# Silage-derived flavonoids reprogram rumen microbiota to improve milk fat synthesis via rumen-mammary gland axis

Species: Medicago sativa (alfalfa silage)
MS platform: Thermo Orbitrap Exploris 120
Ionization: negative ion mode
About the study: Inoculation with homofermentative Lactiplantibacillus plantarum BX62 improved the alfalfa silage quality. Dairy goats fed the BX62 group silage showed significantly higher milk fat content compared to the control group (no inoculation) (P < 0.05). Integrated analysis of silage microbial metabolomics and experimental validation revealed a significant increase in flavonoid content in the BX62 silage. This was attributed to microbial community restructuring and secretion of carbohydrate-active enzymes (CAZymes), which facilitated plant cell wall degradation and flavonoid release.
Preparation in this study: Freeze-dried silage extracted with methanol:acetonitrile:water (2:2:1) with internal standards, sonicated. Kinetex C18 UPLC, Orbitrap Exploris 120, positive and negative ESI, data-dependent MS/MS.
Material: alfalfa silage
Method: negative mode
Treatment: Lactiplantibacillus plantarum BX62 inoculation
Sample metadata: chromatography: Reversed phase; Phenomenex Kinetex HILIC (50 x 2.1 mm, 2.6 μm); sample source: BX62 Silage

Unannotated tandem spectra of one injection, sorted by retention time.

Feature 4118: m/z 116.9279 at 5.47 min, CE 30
peak_list <- data.frame(mz = c(73.029, 99.925, 116.928),
  intensity = c(2, 4, 100))

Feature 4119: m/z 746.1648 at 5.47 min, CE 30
peak_list <- data.frame(mz = c(78.959, 152.995, 171.006, 227.032, 253.216, 255.232, 279.232, 281.247, 282.251, 509.286, 510.289),
  intensity = c(3, 21, 3, 7, 18, 8, 6, 100, 16, 82, 20))

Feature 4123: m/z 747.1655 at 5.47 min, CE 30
peak_list <- data.frame(mz = c(78.959, 96.960, 152.995, 171.006, 227.032, 253.216, 254.220, 255.232, 279.232, 281.247, 282.251, 283.260, 417.238, 509.286, 510.290, 511.297, 639.245),
  intensity = c(5, 4, 26, 5, 6, 8, 5, 100, 6, 85, 40, 10, 3, 23, 35, 12, 11))

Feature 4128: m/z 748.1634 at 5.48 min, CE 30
peak_list <- data.frame(mz = c(78.959, 96.960, 152.995, 171.006, 255.232, 256.235, 279.232, 281.247, 282.251, 283.261, 509.286, 510.290, 511.297, 639.247, 685.479),
  intensity = c(3, 3, 13, 4, 100, 15, 17, 44, 14, 10, 4, 5, 11, 5, 6))

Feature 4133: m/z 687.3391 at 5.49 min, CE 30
peak_list <- data.frame(mz = c(78.959, 96.960, 110.985, 167.011, 255.232, 256.235, 257.239, 279.232, 280.235, 281.247, 282.250, 283.262, 423.249, 424.252, 449.265, 450.270, 517.209, 655.313, 687.341),
  intensity = c(4, 21, 11, 7, 100, 33, 4, 90, 86, 82, 9, 4, 7, 4, 5, 3, 7, 13, 10))

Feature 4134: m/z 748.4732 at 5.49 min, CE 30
peak_list <- data.frame(mz = c(78.959, 152.995, 171.006, 255.232, 256.235, 279.232, 281.247, 282.251, 283.261, 509.288, 510.289, 511.298, 685.480),
  intensity = c(3, 14, 4, 100, 21, 25, 43, 16, 11, 3, 5, 10, 8))

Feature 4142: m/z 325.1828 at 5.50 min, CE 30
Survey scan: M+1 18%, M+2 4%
peak_list <- data.frame(mz = c(183.011, 325.183),
  intensity = c(2, 100))

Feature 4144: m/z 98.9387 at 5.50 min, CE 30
peak_list <- data.frame(mz = c(97.931, 98.939, 99.008),
  intensity = c(3, 100, 1))

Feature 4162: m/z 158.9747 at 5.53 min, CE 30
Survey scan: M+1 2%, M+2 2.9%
peak_list <- data.frame(mz = c(100.933, 101.933, 158.975),
  intensity = c(100, 6, 3))

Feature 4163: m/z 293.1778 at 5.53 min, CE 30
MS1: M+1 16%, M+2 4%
peak_list <- data.frame(mz = c(96.960, 293.178),
  intensity = c(22, 100))

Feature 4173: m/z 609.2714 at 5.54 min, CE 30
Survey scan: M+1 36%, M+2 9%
peak_list <- data.frame(mz = c(96.960, 277.216, 331.048, 609.267),
  intensity = c(14, 4, 2, 100))

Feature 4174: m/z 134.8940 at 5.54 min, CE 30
peak_list <- data.frame(mz = c(99.926, 134.894),
  intensity = c(1, 100))

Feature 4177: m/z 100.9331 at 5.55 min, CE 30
peak_list <- data.frame(mz = c(99.925, 100.933),
  intensity = c(3, 100))

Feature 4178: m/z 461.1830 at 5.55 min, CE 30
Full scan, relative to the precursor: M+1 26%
peak_list <- data.frame(mz = c(96.960, 256.996, 279.231, 461.183),
  intensity = c(11, 2, 1, 100))

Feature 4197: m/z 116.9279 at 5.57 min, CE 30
peak_list <- data.frame(mz = c(73.029, 99.925, 116.928),
  intensity = c(1, 3, 100))

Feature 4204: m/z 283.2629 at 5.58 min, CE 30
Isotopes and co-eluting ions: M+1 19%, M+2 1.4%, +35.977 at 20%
peak_list <- data.frame(mz = c(80.965, 283.263),
  intensity = c(9, 100))

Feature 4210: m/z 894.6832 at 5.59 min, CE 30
peak_list <- data.frame(mz = c(113.024, 325.183, 326.186, 439.320, 809.390, 851.403),
  intensity = c(41, 100, 9, 4, 5, 42))

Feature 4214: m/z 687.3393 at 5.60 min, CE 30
peak_list <- data.frame(mz = c(78.959, 96.960, 110.985, 116.928, 167.011, 255.232, 256.235, 257.239, 279.232, 280.235, 281.247, 282.250, 283.261, 423.249, 424.252, 449.266, 450.268, 517.209, 655.312, 656.316, 687.339),
  intensity = c(3, 25, 13, 13, 8, 100, 32, 4, 83, 83, 81, 10, 3, 6, 4, 4, 4, 6, 13, 3, 11))

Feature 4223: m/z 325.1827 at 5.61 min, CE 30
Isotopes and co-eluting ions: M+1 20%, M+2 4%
peak_list <- data.frame(mz = c(183.011, 325.183),
  intensity = c(2, 100))

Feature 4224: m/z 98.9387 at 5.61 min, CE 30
peak_list <- data.frame(mz = c(97.931, 98.939, 99.008),
  intensity = c(2, 100, 1))

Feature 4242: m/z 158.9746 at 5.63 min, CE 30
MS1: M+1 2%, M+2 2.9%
peak_list <- data.frame(mz = c(100.933, 101.933, 158.975),
  intensity = c(100, 6, 3))

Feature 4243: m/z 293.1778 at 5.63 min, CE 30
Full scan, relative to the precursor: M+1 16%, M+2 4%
peak_list <- data.frame(mz = c(96.960, 293.178),
  intensity = c(21, 100))

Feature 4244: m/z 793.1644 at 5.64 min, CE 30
peak_list <- data.frame(mz = c(94.980, 125.024, 134.976, 148.991, 152.986, 164.986, 178.883, 196.894, 206.996, 225.006, 255.232, 537.271),
  intensity = c(15, 7, 7, 11, 11, 27, 16, 11, 11, 100, 11, 50))

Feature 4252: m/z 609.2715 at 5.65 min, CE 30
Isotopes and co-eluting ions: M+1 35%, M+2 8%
peak_list <- data.frame(mz = c(96.960, 277.216, 331.048, 609.268),
  intensity = c(12, 4, 2, 100))

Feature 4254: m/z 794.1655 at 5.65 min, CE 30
peak_list <- data.frame(mz = c(94.980, 125.024, 134.975, 148.991, 152.986, 164.985, 178.884, 196.894, 206.996, 225.006, 226.010, 255.231, 537.271, 538.275),
  intensity = c(16, 7, 6, 10, 14, 29, 15, 12, 9, 100, 4, 8, 41, 11))

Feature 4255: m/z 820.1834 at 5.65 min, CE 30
peak_list <- data.frame(mz = c(91.061, 94.980, 122.975, 125.024, 134.975, 148.991, 152.985, 164.986, 206.996, 225.006, 226.009, 255.231, 281.248, 537.271, 563.287, 564.289),
  intensity = c(39, 16, 5, 6, 7, 9, 13, 26, 9, 100, 6, 8, 5, 19, 26, 7))

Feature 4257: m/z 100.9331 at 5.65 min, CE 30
peak_list <- data.frame(mz = c(99.925, 100.933),
  intensity = c(3, 100))

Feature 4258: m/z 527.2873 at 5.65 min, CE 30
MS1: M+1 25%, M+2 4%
peak_list <- data.frame(mz = c(96.960, 100.933, 527.287),
  intensity = c(4, 1, 100))

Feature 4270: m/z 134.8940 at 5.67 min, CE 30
peak_list <- data.frame(mz = c(99.925, 134.894),
  intensity = c(1, 100))

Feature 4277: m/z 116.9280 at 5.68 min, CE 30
peak_list <- data.frame(mz = c(73.029, 99.925, 116.928),
  intensity = c(1, 4, 100))

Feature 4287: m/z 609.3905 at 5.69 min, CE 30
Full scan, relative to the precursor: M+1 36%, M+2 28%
peak_list <- data.frame(mz = c(96.960, 277.216, 331.048),
  intensity = c(100, 27, 16))

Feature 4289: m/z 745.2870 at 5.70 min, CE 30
peak_list <- data.frame(mz = c(96.960, 100.933, 152.995, 171.006, 227.032, 253.216, 255.232, 279.232, 281.247, 282.251, 501.215, 509.286, 510.289, 637.230, 638.233, 745.289),
  intensity = c(16, 4, 19, 3, 7, 16, 4, 5, 100, 5, 4, 82, 4, 44, 9, 44))

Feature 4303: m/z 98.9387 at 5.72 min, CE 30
peak_list <- data.frame(mz = c(97.931, 98.939, 99.008),
  intensity = c(3, 100, 1))

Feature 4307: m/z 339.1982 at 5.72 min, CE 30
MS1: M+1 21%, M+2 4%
peak_list <- data.frame(mz = c(183.011, 339.198),
  intensity = c(2, 100))

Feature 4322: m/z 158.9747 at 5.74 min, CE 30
peak_list <- data.frame(mz = c(100.933, 101.933, 158.975),
  intensity = c(100, 6, 4))

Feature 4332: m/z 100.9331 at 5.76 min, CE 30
peak_list <- data.frame(mz = c(99.925, 100.933),
  intensity = c(2, 100))

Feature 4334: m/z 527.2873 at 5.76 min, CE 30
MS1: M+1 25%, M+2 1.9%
peak_list <- data.frame(mz = c(96.960, 100.933, 255.232, 256.236, 527.287),
  intensity = c(4, 1, 1, 1, 100))

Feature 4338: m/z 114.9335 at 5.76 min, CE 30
peak_list <- data.frame(mz = c(71.014, 97.931, 99.925, 114.934),
  intensity = c(5, 4, 1, 100))

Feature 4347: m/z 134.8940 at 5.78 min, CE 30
peak_list <- data.frame(mz = c(99.925, 134.894),
  intensity = c(1, 100))

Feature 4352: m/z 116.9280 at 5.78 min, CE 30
peak_list <- data.frame(mz = c(73.029, 99.925, 116.928),
  intensity = c(2, 3, 100))

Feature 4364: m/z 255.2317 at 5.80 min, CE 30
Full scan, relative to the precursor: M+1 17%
peak_list <- data.frame(mz = c(184.001, 255.232),
  intensity = c(1, 100))

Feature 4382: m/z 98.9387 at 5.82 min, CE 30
peak_list <- data.frame(mz = c(55.019, 98.939),
  intensity = c(1, 100))

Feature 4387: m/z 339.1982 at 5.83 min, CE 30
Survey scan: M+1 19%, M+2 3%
peak_list <- data.frame(mz = c(183.011, 339.198),
  intensity = c(2, 100))

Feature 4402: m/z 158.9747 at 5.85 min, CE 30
peak_list <- data.frame(mz = c(100.933, 101.933, 158.975),
  intensity = c(100, 6, 3))

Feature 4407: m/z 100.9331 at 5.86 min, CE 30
peak_list <- data.frame(mz = c(99.925, 100.933),
  intensity = c(3, 100))

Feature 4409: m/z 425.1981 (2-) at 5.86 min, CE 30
peak_list <- data.frame(mz = c(89.024, 113.024, 115.003, 157.014, 164.071, 255.232, 367.086, 425.198, 437.304, 439.319, 440.323, 441.326, 657.361, 658.364),
  intensity = c(9, 49, 7, 7, 4, 4, 10, 19, 8, 100, 28, 3, 7, 3))

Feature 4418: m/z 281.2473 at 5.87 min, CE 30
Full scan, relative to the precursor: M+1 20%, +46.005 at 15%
peak_list <- data.frame(mz = c(280.235, 281.140, 281.247, 281.311, 281.328),
  intensity = c(23, 1, 100, 1, 1))

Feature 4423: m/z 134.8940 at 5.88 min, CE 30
peak_list <- data.frame(mz = c(99.925, 134.894),
  intensity = c(1, 100))

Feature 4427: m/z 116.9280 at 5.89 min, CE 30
peak_list <- data.frame(mz = c(73.029, 99.925, 116.928),
  intensity = c(4, 3, 100))

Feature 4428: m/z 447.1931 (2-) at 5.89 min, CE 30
peak_list <- data.frame(mz = c(96.960, 101.024, 113.024, 115.004, 129.019, 139.003, 147.045, 152.011, 152.995, 155.034, 157.013, 164.071, 165.075, 277.216, 278.250, 279.232, 283.264, 327.051, 359.178, 367.086, 415.115, 425.197, 425.699, 426.200, 437.304, 439.319, 440.323, 657.360),
  intensity = c(4, 5, 45, 10, 4, 3, 4, 5, 10, 5, 8, 21, 5, 5, 3, 17, 4, 4, 5, 18, 4, 35, 9, 3, 8, 100, 28, 6))

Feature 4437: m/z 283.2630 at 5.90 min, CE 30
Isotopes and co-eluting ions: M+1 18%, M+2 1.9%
peak_list <- data.frame(mz = c(80.965, 283.263),
  intensity = c(2, 100))
